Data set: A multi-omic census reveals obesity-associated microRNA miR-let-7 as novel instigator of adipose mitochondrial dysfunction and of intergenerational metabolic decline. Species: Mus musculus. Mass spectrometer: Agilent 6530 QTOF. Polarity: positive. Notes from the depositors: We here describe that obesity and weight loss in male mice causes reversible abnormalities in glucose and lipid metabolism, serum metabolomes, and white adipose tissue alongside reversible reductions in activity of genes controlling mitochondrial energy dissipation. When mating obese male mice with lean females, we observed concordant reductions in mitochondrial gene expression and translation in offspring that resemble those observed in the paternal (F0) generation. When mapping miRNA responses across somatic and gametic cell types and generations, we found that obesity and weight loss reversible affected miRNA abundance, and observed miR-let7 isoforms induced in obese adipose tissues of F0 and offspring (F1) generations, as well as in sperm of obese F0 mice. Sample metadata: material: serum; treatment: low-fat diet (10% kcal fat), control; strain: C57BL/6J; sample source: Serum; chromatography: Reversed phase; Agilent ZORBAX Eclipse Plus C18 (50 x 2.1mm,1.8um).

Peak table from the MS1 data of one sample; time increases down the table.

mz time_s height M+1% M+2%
419.311 216 8.5e2 - -
140.068 216 4.4e3 - -
370.160 216 2.1e3 - -
378.134 216 1.2e3 - -
159.970 216 8.1e2 - -
333.095 217 4.0e3 - -
136.050 217 2.2e3 - -
355.077 217 1.8e3 - -
195.992 217 1.3e3 - -
172.097 217 3.7e3 - -
190.108 217 3.3e3 - -
212.090 217 1.9e3 - -
176.093 217 1.7e3 - -
276.009 217 1.0e3 - -
194.006 217 1.0e3 - -
142.963 217 8.0e2 - -
116.071 218 2.5e3 - -
151.096 218 9.5e2 - -
402.978 218 7.4e2 - -
207.985 218 1.1e3 - -
109.078 218 9.2e2 - -
154.968 218 1.3e3 - -
144.037 218 9.2e2 - -
61.038 218 8.5e2 - -
143.993 218 7.3e2 - -
186.076 218 7.1e2 - -
167.012 219 1.5e3 - -
140.963 219 8.3e2 - -
131.929 219 7.3e2 - -
194.118 219 2.1e3 - -
173.080 219 1.9e3 - -
208.125 219 1.0e3 - -
183.986 219 9.7e2 - -
253.122 219 8.5e2 - -
197.999 219 7.5e2 - -
387.709 220 3.9e3 41 -
122.964 220 1.8e3 - -
230.102 220 1.7e3 - -
291.095 220 1.1e3 - -
151.035 220 9.2e2 - -
103.041 220 9.1e2 - -
191.091 220 2.6e3 - -
219.134 220 2.0e3 - -
226.129 220 1.7e3 - -
247.058 220 1.1e3 - -
324.057 220 7.7e2 - -
318.153 220 4.1e3 - -
123.063 220 7.2e2 - -
407.105 221 2.8e3 - -
139.964 221 1.0e3 - -
151.094 221 8.8e2 - -
394.130 221 8.7e2 - -
110.011 221 1.3e3 - -
363.141 221 7.2e2 - -
217.105 221 1.9e3 - -
261.097 221 1.4e3 - -
333.107 221 1.3e3 - -
130.046 221 1.1e3 - -
195.994 221 1.1e3 - -
221.091 222 3.5e3 - -
244.065 222 1.2e3 - -
393.137 222 1.1e3 - -
180.992 222 7.2e2 - -
272.111 222 3.9e3 - -
102.126 222 6.9e2 - -
221.093 222 3.2e3 - -
182.080 222 2.7e3 - -
225.074 222 1.5e3 - -
223.988 222 1.2e3 - -
159.969 222 1.1e3 - -
173.077 222 9.9e2 - -
208.133 222 9.9e2 - -
149.987 222 7.1e2 - -
382.076 223 3.0e3 22 -
156.044 223 1.5e3 - -
186.074 223 7.2e2 - -
202.141 223 2.0e3 - -
90.509 223 1.4e3 - -
154.970 223 9.9e2 - -
108.960 223 7.1e2 - -
334.186 223 1.7e3 - -
436.195 223 1.3e3 - -
224.129 223 1.0e3 - -
419.316 223 9.7e2 - -
124.086 223 7.0e2 - -
230.139 224 1.4e3 - -
113.964 224 8.8e2 - -
318.162 224 9.9e2 - -
108.964 224 7.1e2 - -
303.121 224 1.6e3 - -
199.143 224 1.1e3 - -
223.991 224 1.0e3 - -
159.004 224 9.4e2 - -
227.102 225 1.5e3 - -
149.106 225 9.4e2 - -
188.089 225 1.8e3 - -
274.125 226 1.4e3 - -
238.067 226 1.3e3 - -
159.972 226 9.6e2 - -
89.060 226 3.3e3 - -
